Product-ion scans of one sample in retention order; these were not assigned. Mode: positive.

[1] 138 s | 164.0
strong (>30%): 143.0 134.0 85.0
medium (5-30%): 164.0 155.0 144.0 143.5 134.5 125.0 116.0 103.0 97.0
weak (<5%): 134.9 107.0 104.0

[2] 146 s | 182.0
strong (>30%): 175.0
medium (5-30%): 177.0 176.0 171.0 159.0 157.0 152.9 143.0 141.0 139.0 134.0 132.0 125.0 121.0 118.9 114.0 98.0 85.0

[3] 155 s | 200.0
strong (>30%): 177.0 175.0 157.0
medium (5-30%): 195.0 193.0 176.0 159.0 151.0 141.0 139.0 125.0 121.0 107.0
weak (<5%): 197.0 179.0 169.0 158.9 97.0 85.0

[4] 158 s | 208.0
strong (>30%): 185.0 175.0 157.0
medium (5-30%): 193.0 177.0 167.0 159.0 141.0 139.0 123.0 121.0 85.0
weak (<5%): 200.9 193.0 187.0 186.0 183.0 176.0 171.0 143.0 105.0 103.0

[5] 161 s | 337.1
strong (>30%): 312.9 294.9
medium (5-30%): 337.1 331.2 326.9 314.9 313.9 308.9 306.9 297.9 296.9 295.9 291.9 290.9 276.9 272.9 269.9
weak (<5%): 317.9 309.9 299.9 298.4 292.9

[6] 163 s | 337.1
strong (>30%): 312.9 308.9 294.9 276.9
medium (5-30%): 337.1 331.2 314.9 313.9 313.2 309.9 306.9 299.9 297.9 296.9 295.9 290.9 286.9 277.9 272.9 270.4 269.9 258.9

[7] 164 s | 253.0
strong (>30%): 253.0 235.0
medium (5-30%): 248.9 236.9 236.0 230.9 216.9 198.9 158.9
weak (<5%): 249.9 239.9 232.9 231.4 221.9 217.9 212.9 201.9 194.9 176.9 173.0 164.0

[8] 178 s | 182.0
strong (>30%): 177.0 175.0 157.0
medium (5-30%): 176.0 171.0 159.0 153.0 151.0 143.5 143.0 139.0 134.9 134.0 121.0 118.9 114.0 103.0 97.0 85.0

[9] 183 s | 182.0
strong (>30%): 177.0 175.0
medium (5-30%): 176.0 175.0 171.0 169.0 159.0 157.0 153.0 143.0 141.0 139.0 134.9 134.0 121.0 118.9 116.0 114.0 98.0

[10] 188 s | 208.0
strong (>30%): 185.0 175.0
medium (5-30%): 203.0 193.0 159.0 157.0 139.0 121.0 85.0
weak (<5%): 193.0 191.9 186.0 177.0 176.0 173.0 171.0 167.0 159.0 141.0 123.0 105.0 103.0

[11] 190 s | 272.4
strong (>30%): 253.0 235.0
medium (5-30%): 239.9 216.9 198.9
weak (<5%): 269.9 230.9 227.0 204.9 194.9 174.9 158.9 85.0

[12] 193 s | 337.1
strong (>30%): 312.9 294.9 276.9
medium (5-30%): 337.1 331.2 329.9 314.9 313.9 310.9 309.9 308.9 296.9 295.9 294.9 291.4 290.9 286.9 278.9 277.9 258.9 248.9
weak (<5%): 322.9 317.9

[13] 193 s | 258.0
strong (>30%): 253.0 235.0
medium (5-30%): 255.0 248.9 236.9 235.9 216.9 212.9 198.9 176.9
weak (<5%): 258.0 254.0 250.9 230.9 218.9 217.9 199.9 194.9 194.9 158.9 85.0

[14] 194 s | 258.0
strong (>30%): 253.0 235.0
medium (5-30%): 255.0 254.0 248.9 236.9 236.0 230.9 216.9 212.9 198.9
weak (<5%): 218.9 194.9 194.9 176.9 158.9 143.0

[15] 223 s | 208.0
strong (>30%): 185.0 175.0 157.0
medium (5-30%): 167.0 159.0 139.0 121.0 105.0 85.0
weak (<5%): 203.0 200.9 194.9 193.0 187.0 177.0 176.0 158.0 141.0 123.0 121.0 103.0

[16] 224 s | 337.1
strong (>30%): 337.1 312.9 308.9 294.9 276.9
medium (5-30%): 331.2 329.9 326.9 314.9 313.9 309.9 306.9 298.4 297.9 296.9 295.9 291.9 290.9 286.9 277.9 272.9 252.9

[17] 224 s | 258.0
strong (>30%): 253.0 235.0
medium (5-30%): 255.0 248.9 237.0 235.9 216.9 198.9 194.9 158.9
weak (<5%): 258.0 254.0 250.9 232.9 230.9 217.9 212.9 200.9 194.9 176.9 85.0

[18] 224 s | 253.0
strong (>30%): 253.0 235.0
medium (5-30%): 248.9 236.9 236.0 233.4 232.9 216.9 212.9 198.9 195.0 193.9 176.9 158.9
weak (<5%): 239.9 231.9 223.9 199.9

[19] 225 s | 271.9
strong (>30%): 235.0
medium (5-30%): 269.9 263.4 253.0 251.9 239.9 232.9 216.9 212.9 210.9 198.9 195.0 85.0

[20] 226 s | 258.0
strong (>30%): 253.0 235.0
medium (5-30%): 255.0 248.9 236.9 235.9 216.9 198.9 195.0 158.9
weak (<5%): 258.0 254.0 239.9 232.9 231.9 230.9 212.9 176.9 85.0

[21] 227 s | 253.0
strong (>30%): 253.0 234.9
medium (5-30%): 248.9 239.9 237.0 235.9 233.4 232.9 231.4 230.9 221.9 216.9 212.9 198.9 194.9 176.9 158.9 85.0
weak (<5%): 240.4 234.9 223.9 200.9 175.0

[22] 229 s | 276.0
strong (>30%): 253.0 235.0
medium (5-30%): 236.9 235.9 216.9 198.9
weak (<5%): 255.0 254.0 85.0

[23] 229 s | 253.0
strong (>30%): 235.0
medium (5-30%): 253.0 248.9 239.9 233.9 232.9 230.9 216.9 198.9 195.0 176.9 173.0 158.9
weak (<5%): 240.9 236.0 231.9 221.9 212.9 203.9 175.0

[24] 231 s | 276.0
strong (>30%): 235.0
medium (5-30%): 253.0 237.0 235.9 216.9 198.9
weak (<5%): 254.0 248.9

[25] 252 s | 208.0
strong (>30%): 185.0 175.0 157.0
medium (5-30%): 177.0 176.0 167.0 159.0 139.0 123.0 85.0
weak (<5%): 203.0 200.9 195.0 194.9 193.0 193.0 173.0 171.0 159.0 153.0 144.0 141.0 121.0 103.0

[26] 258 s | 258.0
strong (>30%): 253.0 235.0
medium (5-30%): 248.9 236.9 235.9 230.9 216.9 212.9 198.9 194.9 176.9 158.9
weak (<5%): 258.0 255.0 254.0 250.9 194.9 143.0 140.9 103.0

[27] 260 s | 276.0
strong (>30%): 253.0 235.0
medium (5-30%): 236.9 236.0 216.9 198.9
weak (<5%): 255.0 254.0

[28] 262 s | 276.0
strong (>30%): 235.0
medium (5-30%): 253.0 237.0 236.0 216.9 198.9
weak (<5%): 255.0 254.0

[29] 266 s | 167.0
strong (>30%): 85.0
medium (5-30%): 143.0 121.0 103.0
weak (<5%): 144.0 134.0 86.0

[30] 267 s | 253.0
strong (>30%): 253.0 235.0
medium (5-30%): 248.9 239.9 236.0 233.9 232.9 231.4 230.9 223.9 216.9 185.0 176.9 175.0

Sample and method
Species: Mus musculus
MS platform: impact
Preparation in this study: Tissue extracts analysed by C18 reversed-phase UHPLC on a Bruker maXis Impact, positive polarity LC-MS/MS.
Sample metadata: treatment: GBS colonization; method: C18 RP-UHPLC positive maXis Impact; material: cervix
